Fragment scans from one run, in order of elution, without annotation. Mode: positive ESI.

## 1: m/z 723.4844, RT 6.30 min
data:
  181.104: 3
  198.869: 4
  272.959: 3
  336.988: 3
  400.722: 3
  412.077: 3
  467.256: 3
  495.260: 12
  534.987: 3
  551.326: 10
  558.734: 4
  607.397: 10
  609.420: 4
  663.457: 16
  675.483: 4
  685.292: 3
  685.349: 4
  685.436: 100
  685.673: 4
  686.444: 28
  687.440: 5
  690.735: 3
  720.491: 3

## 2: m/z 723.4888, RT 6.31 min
data:
  495.265: 5
  551.321: 4
  607.394: 8
  608.407: 6
  663.456: 22
  664.453: 8
  685.440: 100
  686.439: 15

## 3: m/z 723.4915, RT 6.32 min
data:
  80.948: 3
  495.268: 8
  607.390: 8
  608.397: 4
  663.453: 35
  664.457: 17
  665.465: 5
  685.436: 100
  686.437: 32
  687.440: 7

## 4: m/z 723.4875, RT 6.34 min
data:
  496.276: 3
  551.329: 11
  552.330: 5
  607.389: 15
  608.393: 3
  663.456: 32
  664.458: 11
  685.437: 100
  686.443: 43
  687.441: 8

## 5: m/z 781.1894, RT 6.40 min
data:
  116.081: 4
  191.023: 4
  223.067: 13
  225.041: 4
  227.047: 3
  261.139: 4
  282.056: 5
  285.007: 5
  293.892: 4
  298.081: 4
  299.057: 6
  344.017: 6
  355.071: 7
  357.065: 4
  371.092: 6
  372.109: 12
  373.103: 3
  374.119: 5
  415.043: 4
  416.039: 4
  431.092: 4
  441.290: 3
  445.126: 3
  447.137: 3
  450.744: 3
  450.925: 4
  522.151: 4
  527.740: 3
  538.942: 3
  551.342: 4
  607.602: 4
  612.068: 3
  663.450: 3
  741.379: 3
  777.526: 3
  781.187: 100

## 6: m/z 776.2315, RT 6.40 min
data:
  207.033: 17
  209.149: 12
  223.061: 39
  261.219: 13
  266.902: 12
  272.857: 12
  278.811: 15
  281.047: 13
  282.070: 17
  284.048: 14
  285.012: 39
  299.058: 77
  301.073: 18
  327.023: 12
  341.014: 19
  343.006: 16
  348.976: 14
  355.065: 61
  356.072: 68
  357.073: 29
  359.023: 54
  361.826: 13
  371.098: 100
  373.077: 12
  373.099: 13
  415.022: 13
  418.826: 15
  430.078: 32
  442.706: 13
  445.119: 40
  446.120: 14
  503.113: 39
  519.140: 16
  561.851: 17
  649.036: 13
  653.615: 14

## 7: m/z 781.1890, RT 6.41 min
data:
  116.085: 2
  124.091: 2
  181.915: 1
  248.208: 1
  266.998: 1
  281.047: 2
  297.079: 2
  298.080: 2
  299.058: 4
  300.070: 2
  311.130: 3
  342.019: 1
  344.781: 2
  355.067: 3
  356.065: 4
  357.066: 5
  361.018: 1
  371.104: 4
  372.102: 3
  428.678: 2
  429.088: 4
  430.082: 3
  430.116: 4
  432.091: 2
  444.140: 1
  445.117: 3
  446.129: 2
  447.121: 2
  448.126: 3
  548.148: 1
  562.132: 1
  608.042: 2
  687.374: 1
  741.503: 1
  777.467: 1
  781.187: 100

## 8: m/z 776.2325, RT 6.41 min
data:
  116.080: 11
  215.893: 9
  223.063: 38
  225.039: 13
  239.093: 12
  250.955: 10
  266.996: 27
  281.047: 10
  283.043: 10
  285.004: 12
  297.082: 23
  299.072: 22
  300.056: 18
  341.015: 15
  343.029: 11
  351.761: 9
  355.069: 55
  356.068: 36
  357.061: 12
  359.043: 9
  360.019: 9
  371.102: 100
  372.101: 19
  373.088: 17
  374.091: 11
  374.117: 14
  415.049: 11
  429.085: 14
  430.084: 10
  431.090: 11
  445.122: 28
  446.116: 26
  447.106: 9
  503.101: 16
  504.109: 13
  719.564: 12

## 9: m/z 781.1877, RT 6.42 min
data:
  82.944: 2
  149.041: 2
  149.060: 1
  184.892: 2
  223.063: 3
  237.990: 2
  266.996: 2
  281.055: 2
  282.047: 2
  297.077: 3
  298.084: 3
  299.074: 2
  300.055: 2
  322.178: 2
  326.837: 2
  343.014: 1
  355.065: 7
  356.063: 3
  357.065: 3
  361.033: 1
  371.099: 5
  372.107: 8
  373.103: 4
  374.098: 2
  389.111: 2
  418.794: 2
  430.078: 2
  431.093: 2
  445.127: 2
  446.119: 3
  447.116: 4
  504.113: 2
  505.106: 2
  530.686: 2
  750.467: 2
  781.187: 100

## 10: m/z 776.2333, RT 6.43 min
data:
  149.043: 38
  167.055: 24
  184.892: 15
  196.865: 17
  223.057: 35
  224.058: 19
  225.038: 20
  225.061: 18
  281.050: 14
  282.053: 16
  284.946: 18
  285.010: 46
  297.085: 38
  298.082: 14
  299.062: 40
  341.012: 20
  355.063: 100
  356.067: 63
  357.061: 14
  358.066: 14
  359.020: 18
  361.970: 15
  371.107: 74
  372.104: 43
  373.105: 16
  374.095: 17
  429.085: 57
  430.088: 27
  445.126: 39
  446.117: 18
  447.115: 22
  497.786: 14
  503.106: 33
  504.095: 20
  519.138: 22
  647.551: 14

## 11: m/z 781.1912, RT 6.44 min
data:
  80.948: 5
  135.004: 5
  151.148: 5
  216.921: 4
  232.892: 5
  250.913: 5
  281.974: 5
  285.005: 5
  288.012: 5
  297.136: 6
  299.057: 4
  301.057: 7
  309.145: 6
  328.731: 5
  355.070: 17
  356.072: 8
  359.010: 5
  372.098: 10
  382.763: 5
  399.751: 5
  406.224: 5
  429.087: 5
  437.172: 5
  442.880: 4
  445.116: 5
  449.023: 5
  476.481: 5
  485.989: 5
  505.092: 6
  614.719: 4
  614.866: 5
  711.658: 5
  734.054: 5
  742.192: 5
  765.469: 5
  781.189: 100

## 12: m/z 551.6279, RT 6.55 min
data:
  80.950: 8
  137.060: 6
  175.039: 6
  190.898: 8
  191.932: 5
  202.972: 8
  218.923: 15
  249.885: 4
  270.802: 8
  282.275: 16
  294.281: 6
  297.286: 7
  336.874: 6
  358.980: 4
  367.705: 5
  379.108: 4
  426.799: 8
  452.239: 5
  467.213: 5
  472.004: 6
  476.871: 5
  487.955: 7
  490.958: 5
  534.198: 8
  548.608: 4
  549.397: 8
  551.632: 100

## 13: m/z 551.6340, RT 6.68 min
data:
  184.106: 11
  198.862: 14
  244.839: 10
  259.914: 7
  260.815: 11
  272.862: 9
  299.311: 9
  305.105: 9
  325.147: 12
  352.217: 7
  367.139: 7
  373.105: 15
  386.898: 8
  392.767: 14
  405.199: 12
  454.717: 8
  485.912: 6
  505.168: 6
  505.364: 10
  517.100: 6
  521.808: 5
  549.550: 6
  549.604: 7
  551.630: 100

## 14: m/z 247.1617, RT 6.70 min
data:
  80.947: 12
  85.991: 4
  107.966: 7
  124.086: 100
  125.089: 18
  189.112: 13
  202.922: 3
  205.053: 5
  206.120: 5
  242.890: 6

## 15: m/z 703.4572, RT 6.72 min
data:
  140.905: 12
  180.062: 10
  195.959: 9
  198.862: 17
  219.061: 11
  235.883: 8
  250.892: 10
  254.816: 13
  264.842: 12
  268.840: 16
  278.907: 9
  312.786: 13
  331.027: 9
  342.879: 7
  379.799: 9
  384.761: 8
  409.726: 12
  418.821: 8
  422.962: 11
  423.272: 9
  456.880: 10
  474.721: 10
  499.857: 9
  518.952: 11
  532.990: 9
  534.926: 8
  535.906: 13
  567.076: 9
  587.687: 8
  652.099: 9
  659.611: 9
  661.054: 8
  670.647: 11
  701.431: 11
  701.530: 15
  703.458: 100

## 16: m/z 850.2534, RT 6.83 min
data:
  83.002: 30
  153.094: 24
  223.058: 44
  233.174: 24
  281.049: 50
  285.004: 49
  286.007: 25
  287.003: 22
  287.845: 25
  297.074: 30
  298.085: 27
  299.060: 49
  324.144: 22
  341.016: 56
  342.015: 23
  354.941: 23
  355.070: 100
  357.064: 65
  359.023: 38
  371.107: 85
  372.104: 38
  373.095: 55
  429.088: 46
  430.096: 28
  430.931: 23
  445.116: 48
  447.127: 42
  497.277: 23
  504.114: 54
  567.886: 23
  577.115: 30
  639.007: 31
  784.400: 27
  816.202: 29
  817.262: 23
  850.248: 43

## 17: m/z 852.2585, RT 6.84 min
data:
  80.951: 28
  149.043: 26
  167.048: 29
  190.903: 24
  223.069: 30
  284.818: 28
  284.902: 23
  288.008: 19
  297.822: 22
  301.061: 18
  339.917: 25
  341.011: 19
  342.775: 21
  354.851: 30
  355.069: 69
  356.074: 43
  357.064: 54
  358.069: 35
  361.023: 20
  371.104: 100
  372.101: 19
  373.087: 32
  374.096: 24
  429.092: 24
  445.117: 55
  459.804: 21
  460.989: 23
  496.684: 22
  513.085: 23
  520.965: 25
  585.437: 25
  710.907: 21
  720.046: 25
  722.485: 19
  801.134: 27
  831.917: 42

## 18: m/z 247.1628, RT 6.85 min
data:
  80.949: 6
  107.047: 6
  120.964: 13
  124.086: 100
  148.085: 5
  166.951: 6
  189.017: 7
  206.137: 19
  209.863: 8
  230.142: 5
  238.894: 8

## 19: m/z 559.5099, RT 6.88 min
data:
  80.947: 29
  107.967: 6
  115.069: 7
  132.987: 20
  133.978: 12
  137.057: 13
  148.938: 9
  161.016: 15
  192.904: 12
  198.857: 7
  200.858: 25
  260.136: 11
  285.888: 12
  287.099: 8
  290.910: 8
  298.785: 9
  301.070: 14
  301.127: 9
  305.914: 7
  306.866: 13
  311.904: 9
  330.837: 6
  339.790: 11
  367.193: 13
  410.830: 7
  415.228: 7
  422.840: 11
  427.805: 10
  437.198: 11
  443.282: 10
  444.246: 14
  460.409: 7
  472.183: 6
  497.013: 7
  557.405: 11
  559.515: 100

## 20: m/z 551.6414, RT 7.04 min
data:
  80.948: 16
  82.946: 10
  158.963: 24
  196.856: 11
  200.862: 20
  216.919: 22
  217.924: 12
  223.881: 12
  231.929: 11
  240.939: 9
  251.896: 11
  254.059: 15
  258.010: 14
  262.960: 8
  268.933: 14
  271.146: 13
  281.822: 8
  283.840: 11
  295.277: 11
  298.352: 22
  321.141: 13
  325.029: 12
  331.923: 14
  348.949: 11
  352.802: 8
  364.893: 19
  368.182: 13
  369.082: 13
  381.292: 10
  394.745: 14
  417.060: 14
  435.903: 10
  448.801: 9
  485.554: 10
  530.904: 8
  551.637: 100

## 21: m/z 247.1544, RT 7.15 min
data:
  82.944: 6
  90.978: 7
  107.964: 7
  117.946: 6
  124.086: 100
  125.088: 4
  165.108: 16
  187.986: 6
  206.141: 6

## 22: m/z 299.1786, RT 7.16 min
data:
  80.946: 12
  105.040: 12
  154.987: 12
  242.209: 5
  297.165: 10
  299.179: 100

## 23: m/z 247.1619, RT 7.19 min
data:
  80.949: 3
  124.086: 100
  125.089: 10
  129.943: 8
  165.110: 4
  181.975: 4
  189.111: 7
  203.113: 3

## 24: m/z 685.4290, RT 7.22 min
data:
  80.948: 21
  90.977: 12
  151.042: 14
  158.962: 13
  216.921: 8
  218.105: 13
  239.096: 11
  260.947: 8
  267.120: 13
  285.837: 12
  286.973: 11
  292.845: 11
  329.230: 8
  350.105: 11
  384.695: 9
  388.965: 15
  405.805: 11
  431.097: 10
  482.995: 11
  488.255: 9
  497.794: 8
  497.939: 9
  503.088: 8
  514.013: 11
  541.247: 12
  563.460: 11
  595.698: 9
  598.062: 8
  622.978: 9
  627.538: 8
  661.998: 8
  680.490: 15
  683.368: 9
  683.451: 8
  683.795: 8
  685.439: 100

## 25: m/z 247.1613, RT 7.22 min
data:
  80.949: 8
  124.054: 5
  124.086: 100
  125.089: 14
  145.964: 4
  165.113: 4
  180.969: 3
  181.950: 4
  189.113: 4
  213.012: 4
  242.866: 5
  247.160: 13

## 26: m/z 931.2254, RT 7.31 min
data:
  167.056: 10
  198.863: 9
  213.998: 7
  216.916: 9
  238.848: 10
  287.004: 8
  296.867: 10
  330.960: 9
  342.008: 7
  343.077: 7
  359.009: 9
  373.099: 7
  373.146: 8
  414.779: 7
  447.131: 15
  449.103: 11
  479.818: 10
  488.825: 8
  496.970: 8
  500.674: 8
  500.916: 8
  516.710: 7
  526.765: 7
  535.860: 9
  540.921: 8
  595.881: 11
  622.198: 8
  637.725: 8
  649.682: 7
  660.826: 8
  741.753: 7
  765.774: 9
  791.940: 9
  867.580: 7
  929.225: 100
  931.220: 74

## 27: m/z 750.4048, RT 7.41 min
data:
  82.945: 9
  158.965: 18
  172.978: 10
  208.886: 9
  218.911: 8
  223.885: 11
  226.950: 30
  255.118: 10
  256.137: 10
  286.832: 10
  324.801: 9
  331.149: 9
  412.844: 13
  419.800: 12
  422.887: 9
  423.819: 11
  429.797: 9
  439.878: 10
  463.800: 12
  464.066: 10
  470.893: 12
  471.149: 9
  544.814: 12
  546.838: 9
  582.734: 11
  592.863: 11
  615.697: 13
  696.378: 10
  705.037: 11
  709.380: 100
  710.383: 59
  711.385: 28
  712.373: 16
  714.389: 16
  747.935: 9
  748.488: 11

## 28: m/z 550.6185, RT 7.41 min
data:
  80.948: 37
  82.945: 39
  118.965: 55
  184.888: 43
  186.886: 45
  196.857: 37
  197.972: 37
  208.886: 20
  216.916: 41
  251.134: 41
  254.826: 33
  265.870: 34
  270.963: 41
  296.325: 23
  298.342: 100
  298.860: 27
  299.360: 24
  303.135: 30
  309.811: 45
  355.172: 41
  361.854: 22
  370.891: 39
  384.691: 39
  392.798: 33
  426.732: 61
  436.975: 32
  437.180: 27
  483.258: 21
  491.003: 30
  502.727: 21
  548.385: 24

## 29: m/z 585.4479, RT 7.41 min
data:
  80.947: 22
  132.002: 24
  136.077: 26
  140.907: 30
  158.959: 12
  184.889: 55
  186.077: 26
  208.886: 26
  216.916: 16
  243.015: 31
  246.923: 26
  279.906: 18
  292.990: 23
  318.773: 20
  332.844: 17
  349.006: 15
  349.955: 20
  357.200: 23
  381.105: 18
  382.822: 19
  385.896: 27
  391.984: 23
  400.900: 17
  417.004: 26
  420.876: 24
  449.926: 21
  462.672: 23
  463.760: 30
  464.152: 14
  501.189: 23
  537.530: 20
  585.442: 100

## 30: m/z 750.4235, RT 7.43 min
data:
  118.969: 11
  146.914: 19
  147.995: 14
  184.888: 15
  216.919: 18
  218.921: 22
  232.980: 9
  280.894: 9
  308.945: 11
  310.017: 12
  317.097: 10
  346.924: 10
  352.906: 11
  376.829: 15
  387.204: 13
  437.168: 10
  457.844: 11
  467.745: 10
  487.175: 13
  495.917: 11
  557.682: 12
  568.740: 9
  572.227: 11
  583.849: 10
  622.831: 11
  677.312: 9
  693.351: 18
  693.922: 9
  694.362: 10
  695.368: 21
  699.121: 10
  707.400: 10
  709.382: 100
  710.372: 37
  711.363: 47
  747.429: 10

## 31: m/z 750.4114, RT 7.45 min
data:
  128.952: 8
  148.952: 8
  208.891: 8
  216.923: 17
  219.091: 14
  226.953: 30
  227.161: 8
  258.822: 14
  276.190: 9
  283.026: 9
  331.144: 8
  336.921: 9
  342.876: 9
  361.795: 9
  410.859: 17
  416.899: 13
  420.886: 8
  431.877: 9
  471.163: 9
  521.231: 9
  544.790: 9
  597.699: 9
  605.461: 12
  614.687: 10
  614.832: 15
  614.943: 12
  617.094: 10
  693.353: 33
  694.389: 8
  704.489: 8
  708.387: 9
  709.380: 100
  710.383: 27
  711.384: 27
  712.378: 19
  714.379: 12

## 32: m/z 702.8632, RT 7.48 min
data:
  137.072: 16
  140.062: 9
  158.962: 32
  216.929: 19
  226.813: 14
  226.951: 100
  235.943: 14
  243.948: 9
  269.060: 9
  291.893: 11
  306.899: 17
  320.863: 7
  332.819: 8
  342.866: 8
  362.927: 44
  363.907: 7
  409.798: 11
  425.883: 9
  430.874: 12
  430.919: 45
  431.909: 15
  450.047: 8
  495.833: 7
  498.818: 7
  498.892: 24
  566.884: 6
  569.856: 6
  592.598: 6
  609.882: 8
  632.217: 7
  636.954: 8
  701.346: 11

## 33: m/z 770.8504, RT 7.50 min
data:
  158.961: 18
  226.949: 100
  236.905: 7
  252.868: 9
  282.828: 6
  291.900: 11
  294.886: 9
  294.942: 8
  306.915: 5
  310.843: 8
  362.923: 14
  372.869: 7
  378.909: 6
  404.910: 7
  417.976: 7
  430.910: 23
  431.919: 10
  433.327: 8
  436.833: 6
  447.901: 5
  487.815: 5
  498.904: 25
  503.328: 9
  514.890: 6
  566.894: 17
  629.821: 8
  633.791: 5
  634.873: 21
  635.888: 5
  763.823: 5

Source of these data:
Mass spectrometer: maXis
Run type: blank
Project: DrugMetabolism
